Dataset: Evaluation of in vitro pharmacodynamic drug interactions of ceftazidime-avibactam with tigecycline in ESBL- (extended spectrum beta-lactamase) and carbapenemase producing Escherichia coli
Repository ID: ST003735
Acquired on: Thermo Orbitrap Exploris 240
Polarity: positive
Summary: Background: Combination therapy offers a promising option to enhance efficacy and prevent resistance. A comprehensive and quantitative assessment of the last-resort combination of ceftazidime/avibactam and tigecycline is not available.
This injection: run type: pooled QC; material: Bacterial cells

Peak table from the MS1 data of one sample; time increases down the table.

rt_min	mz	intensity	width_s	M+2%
1.71	455.323	2.2e6	4	-
1.71	685.449	1.8e6	5	-
1.71	189.102	1.4e6	7	-
1.71	215.175	1.4e6	3	-
1.71	187.108	1.3e6	5	-
1.71	657.418	1.1e6	5	-
1.71	452.277	8.6e5	4	-
1.71	228.416	7.5e5	9	-
1.71	300.155	7.4e5	10	-
1.71	634.380	7.0e5	7	-
1.72	185.092	7.0e6	5	-
1.72	489.274	6.9e6	4	-
1.72	276.134	2.0e6	4	-
1.72	552.375	1.6e6	6	-
1.72	259.107	1.5e6	6	-
1.72	171.149	1.5e6	7	-
1.72	482.297	1.2e6	4	-
1.72	337.223	9.5e5	9	-
1.72	169.133	9.2e5	7	-
1.74	227.103	5.2e6	6	-
1.74	209.092	3.4e6	6	-
1.74	303.155	1.2e6	3	-
1.74	247.193	9.6e5	21	-
1.75	406.197	4.8e6	7	-
1.75	382.140	3.8e6	6	-
1.75	130.050	1.8e6	169	-
1.75	784.553	1.5e6	19	-
1.75	364.129	8.4e5	5	-
1.75	263.150	8.3e5	7	-
1.75	469.229	6.5e5	6	-
1.75	626.318	6.1e5	4	-
1.77	768.522	2.2e6	12	-
1.77	369.165	1.1e6	18	-
1.77	650.375	1.1e6	7	-
1.77	655.438	1.0e6	17	-
1.78	220.118	1.2e6	7	-
1.78	629.374	1.2e6	9	-
1.78	351.155	1.1e6	4	-
1.78	756.522	1.0e6	15	-
1.78	129.066	9.9e5	4	-
1.78	175.108	9.0e5	9	-
1.78	156.113	6.9e5	6	-
1.80	385.197	5.4e6	17	-
1.80	120.081	1.5e6	7	-
1.80	176.092	1.1e6	6	-
1.80	881.605	1.0e6	7	-
1.80	158.081	8.7e5	6	-
1.80	245.176	6.1e5	31	-
1.82	166.086	5.0e6	4	-
1.82	192.102	1.3e6	7	-
1.82	483.260	7.7e5	6	-
1.83	360.159	6.3e6	9	5
1.83	272.160	3.2e6	13	-
1.83	227.081	2.4e6	6	-
1.83	604.337	2.2e6	7	-
1.83	510.328	1.8e6	29	-
1.83	459.260	1.5e6	29	-
1.83	246.183	1.3e6	21	-
1.83	167.118	1.2e6	11	-
1.83	516.339	1.0e6	9	-
1.83	638.321	6.9e5	6	-
1.85	560.401	1.6e6	15	-
1.85	179.118	1.4e6	6	-
1.85	419.181	1.2e6	7	-
1.85	125.107	6.8e5	5	-
1.86	489.274	1.9e6	6	-
1.86	602.285	1.1e6	9	-
1.86	352.132	6.3e5	10	-
1.88	101.107	2.2e6	6	-
1.88	137.107	2.0e6	8	-
1.88	149.107	1.7e6	6	-
1.88	643.438	1.3e6	17	-
1.88	378.148	8.7e5	6	-
1.88	218.102	8.6e5	9	-
1.89	317.134	2.0e6	18	-
1.89	463.289	1.9e6	15	-
1.89	323.139	1.9e6	6	-
1.89	479.263	1.1e6	13	-
1.89	785.556	8.5e5	19	-
1.91	105.070	4.8e6	5	-
1.91	90.055	3.5e6	104	-
1.91	360.213	1.7e6	110	-
1.91	195.076	1.7e6	6	-
1.91	212.103	1.3e6	6	-
1.91	691.449	9.9e5	9	-
1.91	400.255	9.2e5	7	-
1.92	320.124	7.1e6	6	-
1.92	122.096	5.8e6	5	-
1.92	473.275	2.7e6	12	-
1.92	302.113	2.2e6	6	-
1.92	374.228	1.1e6	55	-
1.92	492.290	9.3e5	26	-
1.92	564.302	8.2e5	7	-
1.94	227.103	4.4e6	7	-
1.94	782.537	1.8e6	10	-
1.94	582.312	1.4e6	10	-
1.94	590.330	1.3e6	8	-
1.94	378.238	1.2e6	7	-
1.94	434.239	8.1e5	6	-
1.94	558.349	7.6e5	12	-
1.94	472.248	6.9e5	18	-
1.94	140.053	6.5e5	6	-
1.94	562.250	6.1e5	6	-
1.95	245.149	6.2e6	13	-
1.95	487.312	1.9e6	13	-
1.95	470.297	1.2e6	36	-
1.95	681.417	1.0e6	11	-
1.97	584.365	5.2e6	7	-
1.97	340.186	4.8e6	17	-
1.97	399.260	1.2e6	40	-
1.97	175.086	1.0e6	6	-
1.97	507.242	9.7e5	9	-
1.97	201.160	7.9e5	9	-
1.97	87.100	6.5e5	23	-
1.97	503.216	6.4e5	16	-
1.99	471.281	6.9e5	12	-
1.99	244.202	6.4e5	7	-
2.00	471.245	2.9e6	25	-
2.00	473.297	1.2e6	16	-
2.02	305.170	8.8e5	19	-
2.02	587.384	8.7e5	8	-
2.02	216.142	8.7e5	26	-
2.02	346.143	8.3e5	16	-
2.03	440.181	1.5e6	10	-
2.03	273.127	1.4e6	8	-
2.03	321.111	9.1e5	5	-
2.05	226.119	9.0e5	8	-
2.05	97.076	8.9e5	7	-
2.05	443.250	7.4e5	20	-
2.06	588.432	5.6e6	12	-
2.06	671.469	4.3e6	13	-
2.06	228.179	2.5e6	8	-
2.06	323.139	2.0e6	7	-
2.06	719.469	1.5e6	8	-
2.06	314.171	1.4e6	11	-
2.06	298.176	1.3e6	9	-
2.06	144.065	8.9e5	35	-
2.06	371.207	8.6e5	11	-
2.06	606.387	8.0e5	12	-
2.06	344.272	7.8e5	12	-
2.06	344.340	6.8e5	8	-
2.06	690.509	6.3e5	8	-
2.08	659.469	4.8e6	14	-
2.08	228.417	8.8e5	11	-
2.08	339.166	7.9e5	26	-
2.09	594.397	7.3e6	11	-
2.09	199.180	7.1e6	10	-
2.09	293.113	3.1e6	6	-
2.09	725.456	8.9e5	7	-
2.09	679.437	8.0e5	10	-
2.09	326.243	7.9e5	10	-
2.09	86.064	7.1e5	9	-
2.09	76.389	6.9e5	7	-
2.09	303.155	6.0e5	18	-
2.11	574.417	5.3e6	10	7
2.11	366.236	5.0e6	10	-
2.11	345.251	3.8e6	8	-
2.11	709.482	3.4e6	7	11
2.11	382.210	2.8e6	10	-
2.11	86.095	2.7e6	13	-
2.11	165.102	2.0e6	7	-
2.11	589.436	2.0e6	10	-
2.11	622.416	1.5e6	16	-
2.11	707.467	1.3e6	9	-
2.11	585.433	6.6e5	13	-
2.12	213.160	6.6e6	10	-
2.12	185.165	3.0e6	12	-
2.12	212.103	1.4e6	7	-
2.12	269.186	9.9e5	7	-
2.14	135.091	9.2e5	7	-
2.14	508.312	6.9e5	7	-
2.14	632.385	6.1e5	6	-
2.16	170.081	1.7e6	10	-
2.16	247.111	9.0e5	10	-
2.16	714.427	6.5e5	9	-
2.17	419.181	1.2e6	9	-
2.17	123.091	9.1e5	14	-
2.17	309.181	6.3e5	19	-
2.19	231.173	3.6e6	4	-
2.19	392.181	3.5e6	13	-
2.19	120.065	3.2e6	236	-
2.19	183.149	1.4e6	13	-
2.19	380.194	1.2e6	12	-
2.20	657.454	3.7e6	11	-
2.20	70.064	3.2e6	12	-
2.20	211.144	2.6e6	44	-
2.20	364.220	1.9e6	13	-
2.20	456.234	1.4e6	9	-
2.20	102.102	1.2e6	6	-
2.20	281.176	1.1e6	5	-
2.20	369.213	9.6e5	17	-
2.20	233.177	8.2e5	12	-
2.20	279.159	7.7e5	11	-
2.20	705.451	7.4e5	11	-
2.20	337.195	6.4e5	50	-
2.22	343.236	2.8e6	11	-
2.22	570.385	2.1e6	8	-
2.22	277.122	1.5e6	12	-
2.22	231.178	1.3e6	32	-
2.22	215.102	1.2e6	15	-
